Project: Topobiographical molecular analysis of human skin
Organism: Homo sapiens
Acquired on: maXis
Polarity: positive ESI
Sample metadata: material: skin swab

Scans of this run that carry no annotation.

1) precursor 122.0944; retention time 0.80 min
intense (30-100%): 105.069 | moderate (10-30%): 103.053,106.072 | faint (0-10%): 104.050,105.040,116.103,120.056,122.098

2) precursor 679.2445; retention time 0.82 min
intense (30-100%): 337.103,365.134 | moderate (10-30%): 338.105,366.137 | faint (0-10%): 110.065,160.998,344.147,594.985

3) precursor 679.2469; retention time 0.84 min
intense (30-100%): 337.103,365.134 | moderate (10-30%): 338.105,366.137 | faint (0-10%): 214.029,261.018,367.138,609.564,662.619,676.266

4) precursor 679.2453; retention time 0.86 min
intense (30-100%): 337.101,365.134 | moderate (10-30%): 338.107,366.139 | faint (0-10%): 183.947,339.114,367.135,368.142,392.152,540.669

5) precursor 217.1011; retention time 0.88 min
intense (30-100%): 217.102 | faint (0-10%): 105.031,128.984,135.079,137.031,158.092,175.032,190.050,196.072,201.143

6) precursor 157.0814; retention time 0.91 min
intense (30-100%): 157.081 | moderate (10-30%): 97.965,139.075,155.103 | faint (0-10%): 114.040,119.045,125.001,137.023,144.024,155.035

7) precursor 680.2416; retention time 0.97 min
intense (30-100%): 337.102,365.134,366.140 | moderate (10-30%): 338.109 | faint (0-10%): 105.032,284.979,339.105,367.138,454.526,525.530

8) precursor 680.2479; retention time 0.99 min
intense (30-100%): 337.102,365.134 | moderate (10-30%): 338.105,366.138 | faint (0-10%): 180.079,199.110,243.095,269.084,367.138,518.101

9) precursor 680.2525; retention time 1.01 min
intense (30-100%): 337.102,365.133,366.136 | faint (0-10%): 157.092,338.107,339.106,344.150,367.145

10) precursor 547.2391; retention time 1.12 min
intense (30-100%): 146.059,188.070,205.095,337.102 | moderate (10-30%): 118.066,144.080,170.059,189.075,206.099,338.107

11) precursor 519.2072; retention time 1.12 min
intense (30-100%): 146.059,188.068,205.096 | moderate (10-30%): 118.065,144.079,147.062,206.101,207.109,337.107 | faint (0-10%): 115.051

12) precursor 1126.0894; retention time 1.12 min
intense (30-100%): 146.060,188.068,205.096,922.010 | moderate (10-30%): 159.083,189.073,206.096,923.016 | faint (0-10%): 117.054,586.004

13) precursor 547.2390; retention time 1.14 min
intense (30-100%): 146.060,188.068,205.096,206.099 | moderate (10-30%): 118.064,142.060,144.079,159.090,189.075,337.106

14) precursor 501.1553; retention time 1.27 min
intense (30-100%): 365.133,366.135 | moderate (10-30%): 149.058,219.055,225.144,227.091,309.076,353.190,369.113,501.153

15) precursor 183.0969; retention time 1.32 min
intense (30-100%): 183.097 | moderate (10-30%): 97.968,141.955 | faint (0-10%): 139.963,147.034,149.088,165.090,170.055,171.085,181.086

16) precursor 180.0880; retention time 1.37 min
intense (30-100%): 143.105,159.081,159.968,171.085,180.090 | moderate (10-30%): 118.043,119.049,127.054,139.050,141.961

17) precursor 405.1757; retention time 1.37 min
intense (30-100%): 245.068,263.078 | moderate (10-30%): 108.996,159.034,199.062,217.074,246.075,359.175,360.183 | faint (0-10%): 173.049

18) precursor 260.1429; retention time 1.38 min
intense (30-100%): 180.090 | moderate (10-30%): 125.094,143.104,171.084,243.030 | faint (0-10%): 127.050,181.046,217.076,231.077,258.255

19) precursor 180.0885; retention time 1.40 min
intense (30-100%): 143.106,171.083,180.088 | moderate (10-30%): 125.098,126.097,144.108,163.126 | faint (0-10%): 125.054,172.089,178.094

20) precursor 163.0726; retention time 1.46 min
intense (30-100%): 105.032,163.071 | moderate (10-30%): 106.037,115.057,118.045,139.026,143.078,144.080 | faint (0-10%): 123.022,154.081

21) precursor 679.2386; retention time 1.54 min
intense (30-100%): 337.103,365.134 | moderate (10-30%): 338.111,366.138 | faint (0-10%): 161.983,179.072,316.114,383.096,459.038,507.220

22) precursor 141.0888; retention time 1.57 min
intense (30-100%): 97.063 | moderate (10-30%): 107.084,112.086,116.965,123.079,125.095,139.076,141.090 | faint (0-10%): 94.069,98.067

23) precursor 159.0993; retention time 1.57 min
intense (30-100%): 97.063,141.089 | moderate (10-30%): 96.003,123.084,142.094,144.081 | faint (0-10%): 97.967,100.084,116.060,123.050

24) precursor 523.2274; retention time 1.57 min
intense (30-100%): 365.135 | moderate (10-30%): 337.112,366.136 | faint (0-10%): 151.041,155.040,271.922,366.179,427.511,485.495,507.511

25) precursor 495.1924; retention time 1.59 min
intense (30-100%): 337.103 | moderate (10-30%): 338.104,339.124 | faint (0-10%): 149.057,184.071,215.057,313.113,338.138,465.420,476.734

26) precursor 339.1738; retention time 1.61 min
intense (30-100%): 337.103 | moderate (10-30%): 181.083 | faint (0-10%): 105.032,109.024,163.073,183.099,195.049,219.026,223.090,258.103

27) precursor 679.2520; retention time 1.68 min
intense (30-100%): 337.103,365.134 | moderate (10-30%): 338.106,366.136 | faint (0-10%): 193.080,215.023,247.045,303.014,421.232,479.086

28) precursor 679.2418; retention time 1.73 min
intense (30-100%): 337.104,365.134 | moderate (10-30%): 338.108,366.137 | faint (0-10%): 145.064,163.073,229.949,367.140,495.150,517.626

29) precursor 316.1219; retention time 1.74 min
intense (30-100%): 105.032,149.058 | moderate (10-30%): 150.062,177.090 | faint (0-10%): 125.096,142.126,196.098,224.998,251.055,280.986

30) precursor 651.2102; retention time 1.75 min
intense (30-100%): 337.102 | moderate (10-30%): 309.164,338.106 | faint (0-10%): 171.940,339.107,366.153,458.979,629.548,643.092,648.979

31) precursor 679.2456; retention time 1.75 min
intense (30-100%): 337.104,365.133 | moderate (10-30%): 338.106,366.137 | faint (0-10%): 128.067,274.087,367.132,465.098,528.141,601.531

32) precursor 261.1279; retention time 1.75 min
intense (30-100%): 261.128 | moderate (10-30%): 95.049,123.010,225.149,243.055 | faint (0-10%): 104.105,105.031,133.104,181.086,217.024

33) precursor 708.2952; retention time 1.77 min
intense (30-100%): 365.132 | moderate (10-30%): 366.134 | faint (0-10%): 175.035,244.085,295.089,367.137,499.139,515.484,705.323,705.535

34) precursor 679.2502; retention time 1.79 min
intense (30-100%): 337.104,365.134 | moderate (10-30%): 338.105,366.138 | faint (0-10%): 339.111,367.140

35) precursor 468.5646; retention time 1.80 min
intense (30-100%): 468.566 | moderate (10-30%): 214.115,225.114,245.119,261.109,290.099,302.132,390.205,392.195,429.231

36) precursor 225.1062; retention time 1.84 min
intense (30-100%): 225.108 | moderate (10-30%): 105.030,141.957,149.058,161.091,182.985,212.157,223.093 | faint (0-10%): 113.091,216.114

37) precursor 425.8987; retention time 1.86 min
intense (30-100%): 129.101,425.900 | moderate (10-30%): 216.096,225.112,286.148,344.186,415.705,416.198,420.907,423.202

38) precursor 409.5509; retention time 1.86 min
intense (30-100%): 111.091,129.101,139.092,198.101,205.080,259.264,325.321,336.708,387.078,401.185

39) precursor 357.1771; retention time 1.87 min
intense (30-100%): 105.032,163.073 | moderate (10-30%): 343.154,355.199,357.182 | faint (0-10%): 173.091,215.098,303.170,348.869,355.283

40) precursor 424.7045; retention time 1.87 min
intense (30-100%): 129.101,415.700,424.708 | moderate (10-30%): 177.087,202.081,203.104,416.199,417.239,419.901,423.202

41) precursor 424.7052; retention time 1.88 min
intense (30-100%): 416.197,424.708 | moderate (10-30%): 115.051,202.082,225.105,304.157,415.704,419.900,420.226,423.198

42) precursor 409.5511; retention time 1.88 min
intense (30-100%): 105.033,129.102,175.119,222.124,225.110,301.219,366.202,388.206,401.678,404.193

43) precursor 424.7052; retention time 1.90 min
intense (30-100%): 415.699,423.197,424.708 | moderate (10-30%): 202.080,258.106,409.870,410.212,416.195,422.468,422.713

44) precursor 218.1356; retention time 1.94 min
intense (30-100%): 183.100 | moderate (10-30%): 99.042,123.081,155.107,165.089,167.104,184.102,201.109 | faint (0-10%): 105.035,166.092

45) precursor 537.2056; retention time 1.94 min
intense (30-100%): 337.104 | moderate (10-30%): 338.107,365.135 | faint (0-10%): 108.082,223.093,225.107,339.185,348.869,470.409,521.500

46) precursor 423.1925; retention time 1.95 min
intense (30-100%): 223.092 | moderate (10-30%): 225.108,423.196 | faint (0-10%): 110.071,147.073,219.061,224.094,226.111,301.145,397.870

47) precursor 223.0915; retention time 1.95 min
intense (30-100%): 223.093 | faint (0-10%): 107.026,111.008,137.027,141.959,196.114,197.127,199.905,205.079,221.075

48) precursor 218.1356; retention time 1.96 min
intense (30-100%): 183.101 | moderate (10-30%): 105.032,123.079,125.060,155.106,165.087,184.103 | faint (0-10%): 107.088,177.029,181.083

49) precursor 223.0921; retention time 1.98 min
intense (30-100%): 223.094 | moderate (10-30%): 115.051,177.087 | faint (0-10%): 125.094,137.058,165.126,166.116,179.104,183.007,221.074

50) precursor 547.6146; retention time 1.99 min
intense (30-100%): 337.105,547.617 | moderate (10-30%): 110.073,127.083,149.059,186.120,240.135,291.087,366.138,545.865

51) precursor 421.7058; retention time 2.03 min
intense (30-100%): 421.710 | moderate (10-30%): 223.092,229.154,413.190 | faint (0-10%): 224.098,225.109,412.703,418.203,419.201,419.866

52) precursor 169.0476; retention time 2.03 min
intense (30-100%): 141.053,169.046 | moderate (10-30%): 109.028,111.006,111.043,123.077,126.028,142.059,151.075 | faint (0-10%): 112.045

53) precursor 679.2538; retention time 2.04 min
intense (30-100%): 337.103,365.134 | moderate (10-30%): 338.106,366.136 | faint (0-10%): 195.079,367.135,368.150,523.231,550.962,647.567

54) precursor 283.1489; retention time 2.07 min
intense (30-100%): 283.150 | moderate (10-30%): 171.099 | faint (0-10%): 107.084,123.055,127.070,136.081,192.067,242.079,265.140,281.142

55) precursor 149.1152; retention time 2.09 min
intense (30-100%): 105.032 | moderate (10-30%): 113.960,117.089,128.069,130.006,139.032,149.116 | faint (0-10%): 118.097,120.047,132.051

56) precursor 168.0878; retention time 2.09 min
intense (30-100%): 149.116,168.089 | moderate (10-30%): 117.088,131.106,141.055,150.119 | faint (0-10%): 111.006,112.045,129.020,151.079

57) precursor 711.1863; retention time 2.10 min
intense (30-100%): 365.136,366.139 | moderate (10-30%): 151.036,255.062,291.084,363.111,367.137,579.139,580.152,711.179

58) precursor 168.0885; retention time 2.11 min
intense (30-100%): 149.116,168.090 | moderate (10-30%): 109.062,117.089,131.105,149.093,150.120 | faint (0-10%): 111.006,132.110,153.090

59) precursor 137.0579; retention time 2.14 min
intense (30-100%): 137.059 | moderate (10-30%): 122.034 | faint (0-10%): 94.039,97.068,105.034,107.030,115.008,121.050,121.128,129.025

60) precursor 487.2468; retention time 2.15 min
intense (30-100%): 337.105,338.112,487.251 | moderate (10-30%): 186.122,214.115,286.147,326.107,339.101,411.459,416.173

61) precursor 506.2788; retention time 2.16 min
intense (30-100%): 506.280 | moderate (10-30%): 129.099,181.046,216.099,297.108,385.193,393.709,429.746,498.297,500.270

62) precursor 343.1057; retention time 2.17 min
intense (30-100%): 105.032,163.073 | moderate (10-30%): 181.049,185.080 | faint (0-10%): 154.058,164.079,184.072,199.062,325.092,341.153

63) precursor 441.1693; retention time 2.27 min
intense (30-100%): 441.170 | faint (0-10%): 107.069,185.043,198.014,237.113,268.168,274.075,328.171,359.050,428.120

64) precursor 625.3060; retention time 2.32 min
intense (30-100%): 365.133,625.313 | moderate (10-30%): 281.131,282.138,283.151,337.094,404.217,503.158,508.275,607.303

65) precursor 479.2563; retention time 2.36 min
intense (30-100%): 251.124 | moderate (10-30%): 252.128,253.106 | faint (0-10%): 110.070,188.003,215.997,233.071,252.190,367.722,373.159

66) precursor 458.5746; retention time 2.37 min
intense (30-100%): 103.059,112.087,120.080,121.084,129.101,238.102,251.127,277.102,451.065,456.237

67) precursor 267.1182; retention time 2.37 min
intense (30-100%): 267.118 | moderate (10-30%): 232.143,239.037,249.143,251.094,261.066,265.137 | faint (0-10%): 111.121,131.077,167.104

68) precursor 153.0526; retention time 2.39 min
intense (30-100%): 125.058,153.053 | moderate (10-30%): 93.033,110.034,126.061,151.073 | faint (0-10%): 94.037,113.059,123.080,140.043

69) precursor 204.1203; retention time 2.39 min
intense (30-100%): 123.078,141.089,151.074,169.085,187.094 | moderate (10-30%): 105.070,135.119,149.093,167.107,189.107

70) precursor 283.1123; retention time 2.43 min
intense (30-100%): 281.135,283.114 | moderate (10-30%): 88.968,125.055,142.088,213.027,221.117,249.153,249.193,265.139

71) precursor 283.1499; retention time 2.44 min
intense (30-100%): 283.150 | moderate (10-30%): 265.140,281.136 | faint (0-10%): 127.071,193.087,209.106,249.112,265.186,266.146,281.100

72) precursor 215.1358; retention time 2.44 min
intense (30-100%): 215.138 | moderate (10-30%): 127.111,154.122,155.105,195.100,197.120 | faint (0-10%): 115.047,153.091,174.155,181.087

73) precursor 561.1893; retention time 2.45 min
intense (30-100%): 561.192 | moderate (10-30%): 337.102,365.137,443.226,559.302 | faint (0-10%): 368.149,488.017,509.120,518.014,520.243

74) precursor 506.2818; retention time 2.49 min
intense (30-100%): 506.286 | moderate (10-30%): 110.070,157.100,163.073,181.043,185.094,185.159,193.087,227.174,301.100

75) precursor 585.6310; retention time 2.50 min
intense (30-100%): 585.634 | moderate (10-30%): 129.098,221.072,281.135,283.147,337.104 | faint (0-10%): 149.061,257.132,284.149,569.201

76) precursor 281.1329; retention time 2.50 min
intense (30-100%): 281.135 | moderate (10-30%): 125.094,243.052,265.138,279.126 | faint (0-10%): 177.061,184.076,237.091,263.092,265.013

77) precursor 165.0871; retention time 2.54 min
intense (30-100%): 105.032,165.086 | moderate (10-30%): 106.036,109.049,120.078,121.097,121.117,139.982,149.061,163.075

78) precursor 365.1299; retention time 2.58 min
intense (30-100%): 234.123,365.135 | faint (0-10%): 121.064,149.054,150.065,183.062,223.093,235.127,301.003,363.196

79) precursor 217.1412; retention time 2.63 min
intense (30-100%): 217.142 | moderate (10-30%): 125.095 | faint (0-10%): 95.082,97.099,107.080,113.096,137.094,154.999,157.052,185.114

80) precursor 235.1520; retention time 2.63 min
intense (30-100%): 125.095,143.106,217.142 | moderate (10-30%): 97.100,107.085,126.097,144.110,218.141,233.081 | faint (0-10%): 91.057

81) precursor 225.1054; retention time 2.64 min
intense (30-100%): 209.154,216.098,225.109 | moderate (10-30%): 99.042,123.079,155.066,191.144,207.136,209.076,223.091

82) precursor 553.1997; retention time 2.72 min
intense (30-100%): 337.104 | moderate (10-30%): 181.045,311.141,323.148,338.109,365.139,437.712 | faint (0-10%): 219.105,279.113,465.703

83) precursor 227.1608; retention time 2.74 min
intense (30-100%): 123.079,175.036,207.065 | moderate (10-30%): 149.022,149.059,176.040,191.141,208.067,209.150,225.099

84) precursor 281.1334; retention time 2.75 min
intense (30-100%): 281.134 | moderate (10-30%): 121.030,123.040,139.036,165.084,167.113,265.143 | faint (0-10%): 190.964,251.119,279.117

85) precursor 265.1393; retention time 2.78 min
intense (30-100%): 265.140 | moderate (10-30%): 99.041,137.092,167.103,211.109,247.130,249.106,263.121 | faint (0-10%): 153.088,202.083

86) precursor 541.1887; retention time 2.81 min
intense (30-100%): 181.048 | moderate (10-30%): 153.052,182.049,283.146,307.118,331.154,343.102,344.108 | faint (0-10%): 194.089,325.083

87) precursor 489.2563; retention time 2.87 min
intense (30-100%): 489.259 | moderate (10-30%): 121.037,471.243 | faint (0-10%): 124.049,139.049,181.048,221.113,267.157,285.154,325.084

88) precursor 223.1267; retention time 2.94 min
intense (30-100%): 223.128 | moderate (10-30%): 163.134,214.121 | faint (0-10%): 133.059,163.109,185.110,207.064,209.165,221.083,221.111

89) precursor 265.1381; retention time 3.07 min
intense (30-100%): 173.059,190.061,205.083,209.112,249.148,265.138 | moderate (10-30%): 115.052,147.043,217.085,263.118

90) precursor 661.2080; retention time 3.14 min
intense (30-100%): 181.047 | moderate (10-30%): 149.060,151.038,177.052,182.054,199.060,319.114,341.154,343.099,351.211

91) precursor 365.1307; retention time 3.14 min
intense (30-100%): 365.135 | faint (0-10%): 150.067,167.069,185.110,195.049,248.139,249.147,250.022,363.147,363.175

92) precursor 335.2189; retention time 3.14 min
intense (30-100%): 106.036,150.063,283.150,299.201,301.164,333.165 | moderate (10-30%): 111.041,229.075,249.039,317.204

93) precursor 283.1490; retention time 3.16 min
intense (30-100%): 283.151 | moderate (10-30%): 149.096,165.065,175.072,181.063,225.089,253.083,254.094,281.137 | faint (0-10%): 269.129

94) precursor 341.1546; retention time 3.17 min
intense (30-100%): 105.034,163.074 | moderate (10-30%): 164.074,181.046,339.171,341.156 | faint (0-10%): 106.036,109.064,321.174,323.180

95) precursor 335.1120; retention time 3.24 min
intense (30-100%): 230.068 | moderate (10-30%): 105.032,149.058,150.065,179.002,181.889,197.014,215.030,267.052,333.164

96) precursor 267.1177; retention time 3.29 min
intense (30-100%): 267.118 | moderate (10-30%): 249.147,265.140 | faint (0-10%): 151.075,171.118,195.099,231.106,231.137,245.046,249.110

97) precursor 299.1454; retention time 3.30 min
intense (30-100%): 299.145 | moderate (10-30%): 121.062,133.099,155.101,199.096,207.097,220.122,221.149,223.129,265.145

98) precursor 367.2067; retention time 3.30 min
intense (30-100%): 251.123,365.134,367.208 | moderate (10-30%): 309.167,365.192 | faint (0-10%): 185.112,249.144,252.127,310.168,341.145

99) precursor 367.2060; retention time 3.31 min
intense (30-100%): 365.133,367.207 | moderate (10-30%): 251.125,365.191 | faint (0-10%): 205.085,207.102,252.130,293.137,309.165,341.153

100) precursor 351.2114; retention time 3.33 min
intense (30-100%): 351.213 | moderate (10-30%): 349.160 | faint (0-10%): 119.086,199.980,239.066,293.135,317.215,318.216,333.202,349.193
